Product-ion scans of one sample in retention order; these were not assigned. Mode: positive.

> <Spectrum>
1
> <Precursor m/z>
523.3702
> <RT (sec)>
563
523.372   100 | 521.323   34 | 521.391   26 | 520.907   25 | 411.222   21 | 238.987   20
453.181   20 | 512.375   20 | 521.248   20 | 226.950   20

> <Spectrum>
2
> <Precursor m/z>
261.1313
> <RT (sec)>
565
261.130   100 | 259.118   15 | 259.071   12 | 200.207   8 | 176.920   6 | 259.164   5
147.087   1

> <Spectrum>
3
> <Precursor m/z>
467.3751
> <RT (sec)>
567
467.373   100 | 465.357   18 | 465.246   17 | 464.238   15 | 421.443   10 | 265.956   9
465.398   9 | 383.172   9 | 169.194   9 | 226.950   8

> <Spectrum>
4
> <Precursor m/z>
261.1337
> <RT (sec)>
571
261.130   100 | 259.096   10 | 218.121   7 | 259.139   7 | 199.965   6 | 190.906   6
157.995   4

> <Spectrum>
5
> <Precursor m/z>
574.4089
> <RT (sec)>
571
574.402   100 | 571.386   32 | 571.891   30 | 164.918   27 | 570.716   23 | 504.304   19
370.352   19 | 540.341   18 | 198.981   18 | 371.160   17

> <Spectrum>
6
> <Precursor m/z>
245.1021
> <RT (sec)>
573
143.015   100 | 175.032   90 | 243.050   80 | 243.184   63 | 181.154   45 | 243.078   18
194.116   10

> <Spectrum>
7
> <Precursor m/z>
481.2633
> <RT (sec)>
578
481.266   100 | 479.196   44 | 438.350   30 | 310.009   28 | 230.989   26 | 479.356   25
410.961   24 | 301.097   24 | 230.037   21 | 411.207   21

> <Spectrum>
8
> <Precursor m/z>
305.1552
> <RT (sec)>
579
305.160   100 | 303.145   27 | 279.061   12 | 303.110   12 | 167.217   11 | 220.937   11
130.061   11 | 77.040   11 | 144.010   11 | 303.047   9

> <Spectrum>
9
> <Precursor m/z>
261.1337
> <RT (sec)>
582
259.110   100 | 134.998   47 | 202.987   44 | 259.161   40 | 259.073   36 | 246.810   33
212.113   21

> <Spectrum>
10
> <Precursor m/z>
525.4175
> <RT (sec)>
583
525.413   100 | 451.365   7 | 430.876   5 | 523.303   4 | 235.212   4 | 330.998   4
393.332   4 | 158.914   4 | 454.898   4 | 523.349   4

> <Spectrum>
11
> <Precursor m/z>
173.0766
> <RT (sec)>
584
173.077   100 | 160.095   12 | 130.947   10 | 131.175   8 | 161.122   7 | 160.123   4
148.995   3 | 159.102   3 | 134.134   2

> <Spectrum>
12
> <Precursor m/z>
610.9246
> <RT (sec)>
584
474.942   100 | 135.004   94 | 355.076   86 | 281.046   81 | 270.978   80 | 610.920   76
608.742   65 | 607.097   61 | 268.992   55 | 542.937   55

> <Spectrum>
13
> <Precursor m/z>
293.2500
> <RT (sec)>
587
293.248   100 | 160.133   98 | 158.964   54 | 161.137   37 | 226.949   20 | 133.099   18
160.966   16 | 122.097   15 | 291.229   15 | 227.956   14

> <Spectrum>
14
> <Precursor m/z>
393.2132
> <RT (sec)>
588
393.208   100 | 265.991   18 | 391.370   17 | 349.184   14 | 353.193   11 | 391.271   11
271.200   11 | 161.107   10 | 330.872   10 | 256.965   9

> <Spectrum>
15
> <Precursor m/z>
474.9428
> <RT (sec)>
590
270.981   100 | 473.350   81 | 338.961   68 | 405.042   52 | 338.998   51 | 473.293   51
136.008   47 | 342.993   47 | 406.947   47 | 135.002   46

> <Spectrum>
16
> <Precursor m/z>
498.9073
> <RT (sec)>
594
226.951   100 | 90.978   37 | 359.791   35 | 474.305   33 | 362.954   32 | 458.940   32
159.178   31 | 253.252   31 | 377.196   29 | 496.765   29

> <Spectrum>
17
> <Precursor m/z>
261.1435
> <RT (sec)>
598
259.177   100 | 226.782   88 | 259.079   88 | 259.111   82 | 192.036   71 | 195.972   69
191.022   35 | 166.127   10

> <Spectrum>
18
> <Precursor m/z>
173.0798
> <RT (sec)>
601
173.080   100 | 90.972   36 | 132.082   35 | 107.964   29 | 101.918   25

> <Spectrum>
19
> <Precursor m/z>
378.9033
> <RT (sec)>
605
242.925   100 | 119.999   49 | 316.766   48 | 311.928   45 | 156.141   36 | 376.311   36
179.998   34 | 214.130   33 | 226.950   33 | 359.289   30

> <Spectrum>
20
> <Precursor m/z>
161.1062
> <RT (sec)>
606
161.106   100 | 146.087   58 | 105.055   31 | 119.068   30 | 145.075   26 | 147.090   26
116.068   25 | 106.029   24 | 144.076   24 | 131.063   22

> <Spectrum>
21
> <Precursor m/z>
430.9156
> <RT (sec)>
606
226.952   100 | 158.965   35 | 129.986   32 | 226.998   32 | 227.952   32 | 305.192   31
388.132   29 | 332.101   24 | 429.321   24 | 267.041   23

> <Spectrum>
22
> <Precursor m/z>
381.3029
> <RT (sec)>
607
337.077   100 | 158.017   93 | 246.023   93 | 243.942   91 | 215.045   84 | 379.216   69
313.992   64 | 242.926   40 | 379.329   38 | 338.324   29

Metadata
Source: Homo sapiens
MS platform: maXis
Method: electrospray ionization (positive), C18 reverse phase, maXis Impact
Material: skin swab
Extract: ethanol-water (1:1)
Clinical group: healthy
Project: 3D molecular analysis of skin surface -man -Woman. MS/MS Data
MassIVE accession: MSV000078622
